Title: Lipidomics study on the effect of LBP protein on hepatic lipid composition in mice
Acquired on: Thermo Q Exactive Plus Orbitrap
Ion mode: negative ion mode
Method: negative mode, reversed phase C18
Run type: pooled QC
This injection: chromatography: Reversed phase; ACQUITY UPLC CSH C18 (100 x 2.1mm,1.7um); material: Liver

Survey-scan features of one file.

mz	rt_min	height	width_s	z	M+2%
452.1875	2.42	1.2e6	12	-	-
552.3674	2.42	1.0e6	13	1	-
580.3628	2.42	4.2e5	13	1	-
633.4914	2.42	2.3e5	9	1	-
389.2460	2.42	1.2e5	9	-	-
371.1529	2.42	7.5e4	7	-	-
364.2857	2.44	4.2e5	9	1	-
265.1479	2.44	3.8e5	19	-	-
390.3013	2.44	1.7e5	19	-	-
652.3448	2.44	1.6e5	9	1	-
251.2015	2.44	1.5e5	11	-	-
460.2892	2.44	1.4e5	11	1	-
409.2776	2.44	1.4e5	19	-	-
676.3068	2.44	1.0e5	23	-	-
275.0859	2.44	1.0e5	9	-	-
715.5334	2.46	9.0e5	15	1	13
541.3162	2.46	6.5e5	9	1	-
426.3015	2.46	5.8e5	9	1	-
508.2133	2.46	3.8e5	15	1	-
430.1451	2.46	2.3e5	13	1	-
438.3002	2.46	1.7e5	9	1	-
754.4119	2.46	1.7e5	9	1	-
533.3266	2.46	1.7e5	11	1	-
339.2154	2.46	1.1e5	11	-	-
436.1116	2.46	1.1e5	12	1	-
779.5509	2.46	1.0e5	8	-	-
772.4589	2.46	9.5e4	8	-	-
208.0644	2.46	7.4e4	19	-	-
444.3120	2.49	1.2e6	12	1	6
702.3596	2.49	1.1e6	9	1	15
382.2963	2.49	7.0e5	11	1	-
694.4304	2.49	4.0e5	16	1	-
399.1481	2.49	3.9e5	11	1	-
417.1374	2.49	3.1e5	11	1	-
488.1502	2.49	3.0e5	12	1	-
352.2857	2.49	3.0e5	15	-	-
686.3647	2.49	2.8e5	8	1	21
534.2814	2.49	2.6e5	12	-	-
714.5368	2.49	2.3e5	13	-	-
783.5207	2.49	1.6e5	13	1	-
449.1478	2.49	1.3e5	9	-	-
380.2418	2.49	1.3e5	11	-	-
530.2850	2.49	1.2e5	9	-	-
369.2046	2.49	1.2e5	12	-	-
420.1163	2.49	9.8e4	12	-	-
647.3043	2.49	9.7e4	11	-	-
618.3955	2.49	8.6e4	9	-	-
523.2980	2.49	8.2e4	8	-	-
461.2723	2.49	7.9e4	20	-	-
616.3622	2.49	7.4e4	11	-	-
502.1664	2.49	7.4e4	9	-	-
474.3014	2.51	1.4e6	13	1	-
446.1401	2.51	9.9e5	12	1	6
362.1544	2.51	1.1e5	12	-	-
483.3149	2.51	1.0e5	11	-	-
279.0388	2.51	1.0e5	23	-	-
397.3436	2.53	1.3e5	13	-	-
492.3095	2.55	6.7e5	15	1	-
347.2590	2.55	2.4e5	12	1	-
495.3137	2.55	7.9e4	13	-	-
429.1077	2.57	6.8e5	13	1	18
464.3155	2.57	1.9e5	11	1	-
242.9432	2.57	8.8e4	15	-	-
678.3597	2.60	8.2e5	8	1	16
397.1687	2.60	1.2e5	9	-	-
723.3355	2.60	1.2e5	9	-	-
396.1606	2.60	1.2e5	9	-	-
673.3201	2.60	1.1e5	7	-	-
476.3080	2.60	9.5e4	11	-	-
304.9138	2.60	8.8e4	15	-	-
235.9258	2.60	8.3e4	29	-	-
549.3136	2.60	7.8e4	7	-	-
402.3014	2.62	7.5e5	11	1	-
400.2858	2.62	5.7e5	13	1	-
489.3097	2.62	3.8e5	13	1	-
659.5070	2.62	3.3e5	9	1	-
393.1376	2.62	2.9e5	9	1	-
565.3352	2.62	2.8e5	54	-	-
611.3731	2.62	2.8e5	8	1	-
662.3653	2.62	2.7e5	8	1	-
352.1710	2.62	1.9e5	8	1	-
396.1158	2.62	1.7e5	5	-	-
406.2573	2.62	1.4e5	11	-	-
459.2955	2.62	1.4e5	12	-	-
412.1116	2.62	1.2e5	8	-	-
378.9182	2.62	1.1e5	12	-	-
636.3889	2.62	9.6e4	8	-	-
479.2798	2.62	8.7e4	12	-	-
475.3429	2.62	8.5e4	8	-	-
644.3947	2.62	7.8e4	11	-	-
658.5112	2.62	7.6e4	8	-	-
638.3654	2.64	6.7e5	7	1	-
375.1480	2.64	4.4e5	9	1	-
559.3410	2.64	3.6e5	14	1	-
406.1451	2.64	3.5e5	9	1	-
365.2308	2.64	3.0e5	11	-	-
609.3584	2.64	2.1e5	13	1	-
236.1051	2.64	1.8e5	22	-	-
399.2542	2.64	1.6e5	5	-	-
472.3643	2.64	1.6e5	12	-	-
403.2814	2.64	1.4e5	8	-	-
478.1664	2.64	1.3e5	7	-	-
513.3372	2.64	1.1e5	11	-	-
710.3861	2.64	1.1e5	5	-	-
420.1458	2.64	9.8e4	7	-	-
419.2569	2.64	9.8e4	9	-	-
398.2727	2.64	8.8e4	11	-	-
477.3043	2.64	8.4e4	11	-	-
435.2962	2.64	7.7e4	9	-	-
464.1504	2.66	5.0e5	8	1	-
394.2575	2.66	3.9e5	9	1	-
497.3961	2.66	2.7e5	9	1	-
766.3075	2.66	1.6e5	7	-	-
488.3143	2.66	1.5e5	13	-	-
380.1659	2.66	1.3e5	8	-	-
249.9777	2.66	1.1e5	27	-	-
221.1543	2.66	1.0e5	31	-	-
698.3199	2.69	3.6e5	12	1	-
485.3270	2.69	3.3e5	12	-	-
339.2328	2.69	3.2e5	11	1	-
682.3407	2.69	1.9e5	11	-	-
626.3219	2.69	1.0e5	7	-	-
1001.6594	2.69	1.0e5	7	-	-
309.2071	2.69	8.9e4	16	-	-
558.3331	2.71	5.1e5	12	-	-
642.3629	2.71	4.8e5	15	1	-
1159.7137	2.71	4.8e5	11	-	-
1616.0928	2.71	3.4e5	9	-	-
510.3465	2.71	2.7e5	11	-	-
461.3121	2.71	2.4e5	12	-	-
1227.6989	2.71	2.3e5	8	-	-
976.6484	2.71	9.3e4	7	-	-
509.2892	2.71	8.6e4	8	-	-
704.3755	2.73	4.6e5	8	-	-
560.3312	2.73	2.0e5	7	-	-
277.1227	2.73	1.8e5	12	-	-
460.2888	2.73	1.2e5	12	-	-
647.3722	2.73	1.2e5	9	-	-
704.3376	2.75	4.0e5	13	-	-
652.3243	2.75	2.8e5	11	-	-
1063.6965	2.75	1.4e5	8	1	-
486.3299	2.75	1.1e5	14	-	-
585.3585	2.77	1.4e6	9	1	-
395.2202	2.77	1.2e6	7	1	-
1615.0863	2.77	4.7e5	7	-	-
850.5981	2.77	4.5e5	5	-	-
539.3535	2.77	4.3e5	9	-	-
476.3174	2.77	3.5e5	7	-	-
475.1635	2.77	2.7e5	9	-	-
215.1284	2.77	1.4e5	35	-	-
449.3124	2.77	1.2e5	9	-	-
283.2431	2.80	5.5e5	9	-	-
419.3015	2.80	4.7e5	11	-	-
323.2593	2.80	4.5e5	9	-	-
456.1611	2.80	4.3e5	9	-	-
373.2380	2.80	3.6e5	11	-	-
752.3969	2.80	2.6e5	11	-	-
285.2433	2.80	2.0e5	12	-	-
206.9722	2.80	1.8e5	28	-	-
311.2228	2.80	1.1e5	29	-	-
465.2988	2.82	5.6e5	12	-	-
423.2940	2.82	3.1e5	16	-	-
550.3033	2.82	2.3e5	20	-	-
810.4164	2.82	2.2e5	7	-	-
446.1325	2.84	3.4e5	12	1	-
1071.6616	2.84	3.3e5	15	1	-
425.1641	2.87	8.2e5	12	1	-
724.3795	2.87	6.8e5	12	1	-
443.1534	2.87	6.4e5	13	-	-
462.1274	2.87	4.1e5	12	-	-
975.6426	2.87	3.4e5	11	-	-
1484.9906	2.87	3.3e5	9	1	-
563.2329	2.87	3.2e5	9	-	-
833.6036	2.87	2.6e5	7	-	-
907.6175	2.87	2.1e5	5	-	-
499.1143	2.87	2.0e5	8	-	-
528.1818	2.87	1.9e5	9	-	-
283.2641	2.89	1.3e6	16	1	-
867.5900	2.89	7.2e5	9	1	-
610.2685	2.89	5.7e5	21	-	-
473.1587	2.89	5.0e5	15	-	-
327.1267	2.89	4.9e5	11	-	-
1442.9417	2.89	4.6e5	9	1	-
480.5106	2.89	4.1e5	7	-	-
579.2277	2.89	3.7e5	9	-	-
632.3437	2.89	2.8e5	9	-	-
505.1138	2.89	2.6e5	12	-	-
1045.5814	2.89	1.7e5	7	-	-
983.6093	2.91	1.1e6	13	1	-
480.2453	2.93	5.2e5	5	-	-
486.1982	2.93	3.2e5	7	-	-
503.1125	2.93	2.0e5	11	-	-
502.1141	2.93	1.8e5	9	-	-
621.2385	2.95	5.7e5	9	-	-
1464.9253	2.95	2.9e5	8	-	-
484.3209	2.95	2.5e5	14	-	-
386.2589	2.95	1.8e5	8	-	-
660.3735	2.97	2.4e5	13	-	-
730.3909	3.00	5.3e5	11	1	-
634.5119	3.00	5.0e5	8	-	-
